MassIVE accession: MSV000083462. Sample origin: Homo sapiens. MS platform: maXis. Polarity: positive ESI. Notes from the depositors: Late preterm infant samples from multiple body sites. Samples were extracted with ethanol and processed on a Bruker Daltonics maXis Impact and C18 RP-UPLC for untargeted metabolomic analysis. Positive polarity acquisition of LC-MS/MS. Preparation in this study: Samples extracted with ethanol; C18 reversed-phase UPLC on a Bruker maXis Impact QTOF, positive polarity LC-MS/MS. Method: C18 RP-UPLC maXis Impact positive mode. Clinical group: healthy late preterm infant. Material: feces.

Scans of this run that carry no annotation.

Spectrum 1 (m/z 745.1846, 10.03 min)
| MZ | RelativeIntensity |
| ---: | ---: |
| 262.2530 | 39 |
| 263.2572 | 7 |
| 337.1045 | 7 |
| 380.2482 | 9 |
| 409.2692 | 8 |
| 438.7917 | 11 |
| 447.2961 | 9 |
| 467.3077 | 12 |
| 525.3497 | 8 |
| 554.3786 | 8 |
| 562.5175 | 9 |
| 621.4257 | 9 |
| 737.5046 | 10 |
| 745.1804 | 100 |

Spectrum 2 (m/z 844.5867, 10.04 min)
| MZ | RelativeIntensity |
| ---: | ---: |
| 117.0918 | 8 |
| 157.1225 | 3 |
| 175.1342 | 5 |
| 186.1259 | 5 |
| 337.1035 | 3 |
| 389.2517 | 5 |
| 447.2905 | 3 |
| 505.3340 | 5 |
| 563.3758 | 5 |
| 621.4233 | 5 |
| 679.4730 | 6 |
| 737.5000 | 5 |
| 795.5525 | 5 |
| 844.5865 | 100 |

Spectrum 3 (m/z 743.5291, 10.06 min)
| MZ | RelativeIntensity |
| ---: | ---: |
| 117.0923 | 69 |
| 262.2526 | 100 |
| 389.2549 | 40 |
| 438.2820 | 38 |
| 438.7956 | 37 |
| 447.2961 | 39 |
| 467.3144 | 34 |
| 496.3370 | 49 |
| 525.3498 | 47 |
| 525.8614 | 27 |
| 554.3688 | 45 |
| 563.3751 | 28 |
| 621.4106 | 26 |
| 737.5081 | 36 |

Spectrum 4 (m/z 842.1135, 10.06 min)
| MZ | RelativeIntensity |
| ---: | ---: |
| 99.0819 | 40 |
| 175.1322 | 45 |
| 176.1360 | 46 |
| 186.1259 | 53 |
| 233.1761 | 60 |
| 337.1067 | 87 |
| 389.2555 | 39 |
| 447.2941 | 100 |
| 505.3383 | 57 |
| 563.3801 | 61 |
| 621.4240 | 63 |
| 679.4644 | 64 |
| 737.5089 | 52 |
| 795.5542 | 41 |

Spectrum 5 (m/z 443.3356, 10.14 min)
| MZ | RelativeIntensity |
| ---: | ---: |
| 179.0688 | 7 |
| 259.0270 | 2 |
| 315.0984 | 4 |
| 333.1088 | 4 |
| 389.1682 | 5 |
| 390.1726 | 2 |
| 441.3181 | 5 |
| 443.3349 | 100 |

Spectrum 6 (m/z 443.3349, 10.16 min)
| MZ | RelativeIntensity |
| ---: | ---: |
| 179.0671 | 6 |
| 315.0965 | 4 |
| 333.1007 | 2 |
| 389.1713 | 7 |
| 441.3250 | 5 |
| 443.3347 | 100 |

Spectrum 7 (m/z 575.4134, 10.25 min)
| MZ | RelativeIntensity |
| ---: | ---: |
| 87.0452 | 7 |
| 101.0970 | 5 |
| 108.0882 | 5 |
| 117.0912 | 5 |
| 261.1077 | 7 |
| 331.2039 | 5 |
| 337.1046 | 11 |
| 337.1681 | 5 |
| 389.2550 | 9 |
| 447.2952 | 12 |
| 505.3290 | 8 |
| 573.1730 | 5 |
| 573.4011 | 5 |
| 575.4153 | 100 |

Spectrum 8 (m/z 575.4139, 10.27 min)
| MZ | RelativeIntensity |
| ---: | ---: |
| 108.0857 | 8 |
| 115.0763 | 5 |
| 117.0932 | 9 |
| 137.1075 | 7 |
| 157.1234 | 8 |
| 166.1299 | 6 |
| 233.1693 | 7 |
| 261.1086 | 7 |
| 337.1051 | 16 |
| 337.1662 | 9 |
| 389.2540 | 8 |
| 390.2592 | 5 |
| 447.2893 | 12 |
| 575.4152 | 100 |

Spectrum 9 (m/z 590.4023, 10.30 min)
| MZ | RelativeIntensity |
| ---: | ---: |
| 117.0899 | 4 |
| 203.0939 | 5 |
| 389.2608 | 4 |
| 409.2640 | 6 |
| 447.2977 | 8 |
| 563.3774 | 9 |
| 590.4056 | 100 |

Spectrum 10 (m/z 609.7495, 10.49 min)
| MZ | RelativeIntensity |
| ---: | ---: |
| 117.0910 | 7 |
| 174.0738 | 3 |
| 203.0913 | 3 |
| 209.0315 | 3 |
| 233.1080 | 3 |
| 371.2411 | 3 |
| 380.2494 | 3 |
| 380.7543 | 3 |
| 389.2524 | 7 |
| 447.2894 | 6 |
| 467.3164 | 3 |
| 505.3318 | 3 |
| 563.3768 | 7 |
| 609.7496 | 100 |

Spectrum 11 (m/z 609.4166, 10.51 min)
| MZ | RelativeIntensity |
| ---: | ---: |
| 174.0715 | 6 |
| 203.0946 | 4 |
| 232.1156 | 4 |
| 247.0498 | 3 |
| 249.0633 | 3 |
| 389.2508 | 6 |
| 409.2633 | 3 |
| 438.2939 | 5 |
| 447.2948 | 6 |
| 467.3199 | 3 |
| 505.3402 | 6 |
| 563.3770 | 4 |
| 606.5084 | 3 |
| 609.4164 | 100 |

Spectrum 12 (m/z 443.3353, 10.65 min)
| MZ | RelativeIntensity |
| ---: | ---: |
| 179.0693 | 5 |
| 231.0395 | 2 |
| 259.0384 | 3 |
| 315.0961 | 4 |
| 333.1082 | 4 |
| 389.1690 | 5 |
| 441.3214 | 3 |
| 443.3344 | 100 |

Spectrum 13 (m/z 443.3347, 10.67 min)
| MZ | RelativeIntensity |
| ---: | ---: |
| 177.0278 | 4 |
| 179.0705 | 12 |
| 259.0337 | 7 |
| 315.0957 | 8 |
| 333.1058 | 4 |
| 343.1588 | 3 |
| 389.1710 | 10 |
| 441.3140 | 4 |
| 443.3359 | 100 |

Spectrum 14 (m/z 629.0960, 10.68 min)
| MZ | RelativeIntensity |
| ---: | ---: |
| 313.2005 | 4 |
| 331.2156 | 4 |
| 380.2500 | 8 |
| 389.2523 | 6 |
| 409.2658 | 8 |
| 438.2921 | 5 |
| 447.2956 | 14 |
| 448.2878 | 4 |
| 467.3069 | 5 |
| 505.3361 | 13 |
| 563.3762 | 7 |
| 621.4193 | 7 |
| 622.4220 | 4 |
| 629.0971 | 100 |

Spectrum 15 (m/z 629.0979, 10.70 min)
| MZ | RelativeIntensity |
| ---: | ---: |
| 117.0909 | 5 |
| 186.1239 | 6 |
| 313.2002 | 7 |
| 389.2530 | 11 |
| 409.2665 | 5 |
| 429.2885 | 8 |
| 438.2889 | 7 |
| 447.2941 | 9 |
| 467.3069 | 6 |
| 505.3394 | 9 |
| 525.3477 | 5 |
| 563.3765 | 8 |
| 621.4227 | 7 |
| 629.0989 | 100 |

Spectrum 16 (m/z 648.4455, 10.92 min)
| MZ | RelativeIntensity |
| ---: | ---: |
| 117.0911 | 5 |
| 175.1346 | 6 |
| 186.1232 | 7 |
| 337.1054 | 100 |
| 338.1085 | 9 |
| 380.2406 | 4 |
| 409.2686 | 7 |
| 447.2967 | 10 |
| 467.3182 | 5 |
| 496.3309 | 5 |
| 505.3342 | 6 |
| 563.3760 | 7 |
| 621.4236 | 7 |
| 648.4457 | 76 |

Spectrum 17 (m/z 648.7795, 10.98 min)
| MZ | RelativeIntensity |
| ---: | ---: |
| 117.0917 | 9 |
| 331.2103 | 6 |
| 337.1048 | 100 |
| 338.1075 | 13 |
| 389.2486 | 7 |
| 409.2696 | 6 |
| 438.2928 | 8 |
| 447.2891 | 13 |
| 467.3083 | 8 |
| 496.3286 | 9 |
| 505.3349 | 13 |
| 563.3829 | 10 |
| 621.4190 | 9 |
| 648.7801 | 93 |

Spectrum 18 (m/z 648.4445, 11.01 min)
| MZ | RelativeIntensity |
| ---: | ---: |
| 117.0941 | 7 |
| 175.1329 | 7 |
| 337.1043 | 67 |
| 338.1077 | 8 |
| 380.2460 | 8 |
| 389.2524 | 9 |
| 409.2648 | 9 |
| 438.2886 | 7 |
| 447.2964 | 14 |
| 496.3302 | 6 |
| 505.3311 | 6 |
| 563.3787 | 8 |
| 621.4210 | 10 |
| 648.4470 | 100 |

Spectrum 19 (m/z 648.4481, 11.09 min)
| MZ | RelativeIntensity |
| ---: | ---: |
| 117.0936 | 6 |
| 175.1352 | 5 |
| 177.1286 | 4 |
| 186.1232 | 4 |
| 337.1058 | 100 |
| 338.1069 | 19 |
| 351.2261 | 5 |
| 389.2568 | 7 |
| 447.2922 | 6 |
| 505.3311 | 6 |
| 525.3539 | 5 |
| 563.3781 | 5 |
| 621.4193 | 8 |
| 648.4451 | 72 |

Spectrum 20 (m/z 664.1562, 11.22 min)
| MZ | RelativeIntensity |
| ---: | ---: |
| 117.0906 | 61 |
| 313.1973 | 36 |
| 380.2433 | 34 |
| 389.2508 | 49 |
| 409.2710 | 59 |
| 429.2847 | 37 |
| 438.2904 | 58 |
| 447.2935 | 100 |
| 467.3068 | 76 |
| 467.8103 | 34 |
| 496.3319 | 61 |
| 505.3331 | 67 |
| 563.3840 | 49 |
| 621.4219 | 62 |

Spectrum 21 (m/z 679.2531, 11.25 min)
| MZ | RelativeIntensity |
| ---: | ---: |
| 337.1058 | 53 |
| 338.1084 | 17 |
| 365.1361 | 100 |
| 366.1396 | 27 |

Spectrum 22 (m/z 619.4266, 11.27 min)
| MZ | RelativeIntensity |
| ---: | ---: |
| 189.0053 | 15 |
| 225.0427 | 19 |
| 239.0578 | 15 |
| 335.1610 | 12 |
| 337.1671 | 86 |
| 338.1691 | 17 |
| 339.1650 | 32 |
| 393.9685 | 15 |
| 415.9729 | 16 |
| 455.9878 | 12 |
| 475.9930 | 16 |
| 477.9900 | 41 |
| 540.0059 | 100 |
| 558.0198 | 30 |

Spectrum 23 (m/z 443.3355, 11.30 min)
| MZ | RelativeIntensity |
| ---: | ---: |
| 133.9744 | 3 |
| 179.0684 | 9 |
| 259.0331 | 6 |
| 264.1019 | 5 |
| 315.0966 | 6 |
| 333.1038 | 3 |
| 352.6792 | 26 |
| 353.1827 | 12 |
| 353.6816 | 7 |
| 354.1781 | 4 |
| 389.1701 | 5 |
| 403.2136 | 4 |
| 441.3166 | 3 |
| 443.3348 | 100 |

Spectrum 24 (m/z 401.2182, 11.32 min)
| MZ | RelativeIntensity |
| ---: | ---: |
| 115.9632 | 5 |
| 147.1188 | 10 |
| 191.1445 | 10 |
| 248.0721 | 5 |
| 264.1026 | 10 |
| 266.0958 | 5 |
| 271.1093 | 6 |
| 352.6804 | 29 |
| 353.1811 | 10 |
| 353.6777 | 9 |
| 354.1817 | 10 |
| 399.2604 | 5 |
| 399.3083 | 100 |

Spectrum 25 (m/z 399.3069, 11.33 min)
| MZ | RelativeIntensity |
| ---: | ---: |
| 117.9579 | 2 |
| 147.1157 | 4 |
| 191.1449 | 3 |
| 246.0901 | 3 |
| 248.0709 | 4 |
| 264.1015 | 5 |
| 271.1093 | 4 |
| 297.1199 | 2 |
| 326.1433 | 2 |
| 352.6800 | 19 |
| 353.1830 | 7 |
| 353.6774 | 5 |
| 397.2910 | 3 |
| 399.3087 | 100 |

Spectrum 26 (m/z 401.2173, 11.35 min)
| MZ | RelativeIntensity |
| ---: | ---: |
| 248.0733 | 5 |
| 264.1010 | 6 |
| 278.0837 | 4 |
| 345.1669 | 5 |
| 352.6804 | 13 |
| 353.1812 | 11 |
| 353.6780 | 10 |
| 399.3094 | 100 |

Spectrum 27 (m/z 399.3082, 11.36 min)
| MZ | RelativeIntensity |
| ---: | ---: |
| 115.9655 | 4 |
| 147.1196 | 2 |
| 248.0724 | 3 |
| 264.1014 | 3 |
| 344.6615 | 2 |
| 352.6808 | 10 |
| 353.1768 | 5 |
| 353.6784 | 3 |
| 397.2891 | 4 |
| 399.3085 | 100 |

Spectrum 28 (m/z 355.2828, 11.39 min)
| MZ | RelativeIntensity |
| ---: | ---: |
| 103.0772 | 5 |
| 115.9619 | 6 |
| 355.2835 | 100 |

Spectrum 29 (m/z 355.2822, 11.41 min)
| MZ | RelativeIntensity |
| ---: | ---: |
| 103.0764 | 4 |
| 105.0338 | 11 |
| 115.9652 | 8 |
| 189.0037 | 5 |
| 353.2105 | 4 |
| 353.2662 | 5 |
| 355.2825 | 100 |

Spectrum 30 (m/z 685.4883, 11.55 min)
| MZ | RelativeIntensity |
| ---: | ---: |
| 117.0909 | 80 |
| 175.1329 | 59 |
| 233.1745 | 58 |
| 389.2520 | 79 |
| 409.2726 | 56 |
| 438.2948 | 61 |
| 447.2926 | 95 |
| 467.8160 | 63 |
| 496.3335 | 67 |
| 505.3347 | 97 |
| 525.3490 | 71 |
| 563.3780 | 69 |
| 621.4138 | 94 |
| 679.4648 | 100 |

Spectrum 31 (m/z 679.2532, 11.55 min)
| MZ | RelativeIntensity |
| ---: | ---: |
| 337.1052 | 44 |
| 338.1070 | 10 |
| 365.1366 | 100 |
| 366.1403 | 25 |
| 438.2862 | 5 |
| 447.2998 | 7 |
| 505.3381 | 4 |
| 563.3732 | 4 |

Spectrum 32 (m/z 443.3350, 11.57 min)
| MZ | RelativeIntensity |
| ---: | ---: |
| 115.9642 | 3 |
| 117.9586 | 3 |
| 179.0670 | 10 |
| 259.0377 | 8 |
| 315.0979 | 9 |
| 333.1069 | 6 |
| 345.1771 | 3 |
| 353.1801 | 2 |
| 353.6805 | 3 |
| 389.1703 | 10 |
| 441.3166 | 5 |
| 443.3357 | 100 |

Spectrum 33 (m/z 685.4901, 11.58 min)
| MZ | RelativeIntensity |
| ---: | ---: |
| 117.0915 | 46 |
| 186.1262 | 69 |
| 351.2273 | 44 |
| 380.2448 | 47 |
| 389.2475 | 72 |
| 409.2647 | 46 |
| 447.2917 | 64 |
| 467.3080 | 65 |
| 496.3398 | 42 |
| 505.3351 | 86 |
| 525.3510 | 44 |
| 563.3853 | 63 |
| 621.4174 | 57 |
| 679.4547 | 100 |

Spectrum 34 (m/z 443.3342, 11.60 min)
| MZ | RelativeIntensity |
| ---: | ---: |
| 115.9640 | 3 |
| 117.9574 | 2 |
| 179.0673 | 9 |
| 259.0337 | 7 |
| 277.0496 | 2 |
| 315.0996 | 7 |
| 371.1581 | 2 |
| 389.1732 | 13 |
| 441.3132 | 3 |
| 443.3369 | 100 |

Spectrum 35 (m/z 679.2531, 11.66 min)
| MZ | RelativeIntensity |
| ---: | ---: |
| 337.1052 | 49 |
| 338.1057 | 11 |
| 365.1362 | 100 |
| 366.1375 | 23 |
| 380.2471 | 5 |
| 389.2626 | 4 |
| 438.2872 | 5 |
| 563.3765 | 4 |
| 621.4199 | 5 |

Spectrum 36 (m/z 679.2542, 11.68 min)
| MZ | RelativeIntensity |
| ---: | ---: |
| 337.1041 | 44 |
| 338.1068 | 9 |
| 365.1372 | 100 |
| 366.1392 | 19 |

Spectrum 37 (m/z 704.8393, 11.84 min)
| MZ | RelativeIntensity |
| ---: | ---: |
| 117.0928 | 8 |
| 365.1366 | 100 |
| 366.1398 | 12 |
| 380.2538 | 8 |
| 380.7467 | 7 |
| 389.2502 | 11 |
| 409.2696 | 10 |
| 438.2925 | 12 |
| 447.2885 | 8 |
| 467.8085 | 9 |
| 496.3314 | 11 |
| 505.3286 | 8 |
| 621.4237 | 12 |
| 679.4543 | 11 |

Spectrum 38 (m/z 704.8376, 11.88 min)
| MZ | RelativeIntensity |
| ---: | ---: |
| 186.1227 | 14 |
| 365.1374 | 100 |
| 366.1373 | 15 |
| 389.2527 | 9 |
| 409.2632 | 8 |
| 438.2896 | 15 |
| 438.7930 | 8 |
| 447.3016 | 10 |
| 467.3069 | 9 |
| 496.3276 | 9 |
| 505.3315 | 12 |
| 563.3796 | 10 |
| 621.4163 | 9 |
| 679.4572 | 15 |

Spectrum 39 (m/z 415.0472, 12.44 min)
| MZ | RelativeIntensity |
| ---: | ---: |
| 105.0339 | 38 |
| 149.0592 | 100 |
| 150.0617 | 9 |
| 150.9836 | 10 |
| 194.9734 | 5 |
| 195.0104 | 12 |
| 212.9843 | 8 |
| 230.9929 | 6 |
| 239.0010 | 18 |
| 239.9993 | 4 |
| 283.0258 | 28 |
